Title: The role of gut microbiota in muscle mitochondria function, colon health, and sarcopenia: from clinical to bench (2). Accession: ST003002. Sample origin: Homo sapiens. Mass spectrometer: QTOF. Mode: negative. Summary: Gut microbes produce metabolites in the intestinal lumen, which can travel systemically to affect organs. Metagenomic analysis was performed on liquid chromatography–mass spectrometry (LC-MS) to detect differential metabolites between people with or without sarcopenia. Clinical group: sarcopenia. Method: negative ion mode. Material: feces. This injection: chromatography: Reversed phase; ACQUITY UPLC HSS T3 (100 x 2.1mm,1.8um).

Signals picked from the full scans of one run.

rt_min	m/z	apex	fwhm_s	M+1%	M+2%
12.32	170.833	4.2e2	4	-	-
12.33	191.857	9.7e2	3	-	-
12.33	194.955	9.5e2	9	-	-
12.33	189.861	9.4e2	3	-	-
12.33	216.881	6.5e2	3	-	-
12.33	168.835	5.5e2	5	-	-
12.33	147.861	3.4e2	2	-	-
12.34	145.865	1.1e3	3	-	-
12.34	243.899	8.1e2	3	-	-
12.34	141.937	6.5e2	5	-	-
12.34	179.910	5.4e2	2	-	-
12.34	218.876	5.0e2	4	-	-
12.34	193.854	3.6e2	3	-	-
12.34	232.873	3.3e2	2	-	-
12.35	148.968	4.9e2	26	-	-
12.35	135.896	4.7e2	14	-	-
12.35	634.888	2.6e2	3	-	-
12.35	259.816	7.6e2	3	-	-
12.35	170.910	6.1e2	6	-	-
12.35	157.863	5.2e2	9	-	-
12.36	94.981	5.9e2	4	-	-
12.37	168.913	1.1e3	9	-	-
12.37	190.853	9.5e2	6	-	-
12.37	166.835	9.1e2	7	-	-
12.37	158.847	8.9e2	20	-	-
12.37	955.968	7.8e2	7	-	-
12.37	146.866	7.4e2	2	-	-
12.37	198.808	7.3e2	7	-	-
12.37	92.929	6.1e2	4	-	-
12.37	172.882	5.9e2	14	-	-
12.37	144.870	5.4e2	2	-	-
12.37	173.886	5.1e2	3	-	-
12.37	163.840	3.8e2	4	-	-
12.38	193.816	1.1e3	20	-	-
12.38	171.889	7.9e2	3	-	-
12.38	97.931	7.7e2	16	-	-
12.38	216.853	7.4e2	7	-	-
12.38	188.856	6.3e2	16	-	-
12.38	268.953	4.4e2	15	-	-
12.38	196.811	4.1e2	5	-	-
12.38	208.825	4.1e2	5	-	-
12.38	172.843	4.0e2	2	-	-
12.38	192.850	3.4e2	3	-	-
12.38	212.907	2.8e2	5	-	-
12.39	297.732	4.6e2	8	-	-
12.39	203.799	3.3e2	2	-	-
12.40	182.930	3.4e2	7	-	-
12.40	294.853	3.0e2	5	-	-
12.40	161.914	2.8e2	8	-	-
12.40	115.921	6.4e2	9	-	-
12.40	211.946	5.6e2	6	-	-
12.40	253.846	3.8e2	5	-	-
12.41	280.866	4.2e2	5	-	-
12.42	245.894	1.1e3	3	-	-
12.42	216.880	5.7e2	8	-	-
12.42	243.791	4.6e2	14	-	-
12.42	218.874	4.4e2	5	-	-
12.42	200.905	4.2e2	15	-	-
12.42	201.905	3.7e2	14	-	-
12.42	199.851	3.4e2	4	-	-
12.42	154.869	2.8e2	6	-	-
12.43	232.874	2.9e2	5	-	-
12.44	241.793	7.3e2	11	-	-
12.44	210.949	6.2e2	10	-	-
12.45	179.910	5.0e2	5	-	-
12.45	141.937	4.1e2	5	-	-
12.46	216.908	3.2e2	4	-	-
12.47	217.865	4.2e2	11	-	-
12.47	201.834	3.5e2	9	-	-
12.48	186.883	2.4e2	4	-	-
12.51	170.911	4.0e2	9	-	-
12.52	161.843	3.3e2	9	-	-
12.53	196.811	4.3e2	13	-	-
12.54	181.839	4.1e2	14	-	-
12.55	119.947	5.5e2	21	-	-
12.55	198.907	1.1e3	16	-	-
12.55	983.990	4.2e2	30	-	-
12.55	185.875	3.1e2	10	-	-
12.55	163.839	2.9e2	5	-	-
12.57	201.889	3.7e2	10	-	-
12.58	146.966	1.1e3	15	-	-
12.58	177.845	9.0e2	13	-	-
12.58	187.861	3.0e2	5	-	-
12.59	249.977	4.0e2	7	-	-
12.59	113.989	4.0e2	3	-	-
12.60	179.841	8.8e2	12	-	-
12.60	981.015	3.5e2	10	-	-
12.60	223.848	9.5e2	14	-	-
12.60	189.956	3.5e2	5	-	-
12.61	157.863	2.9e2	5	-	-
12.62	125.874	6.7e2	13	-	-
12.62	297.732	3.0e2	5	-	-
12.63	127.871	5.9e2	7	-	-
12.64	181.937	4.0e2	12	-	-
12.65	305.796	2.4e2	3	-	-
12.67	260.874	2.4e2	3	-	-
12.68	168.910	3.2e2	10	-	-
12.69	250.846	4.0e2	11	-	-
12.70	152.918	5.1e2	16	-	-
12.70	195.877	3.5e2	11	-	-
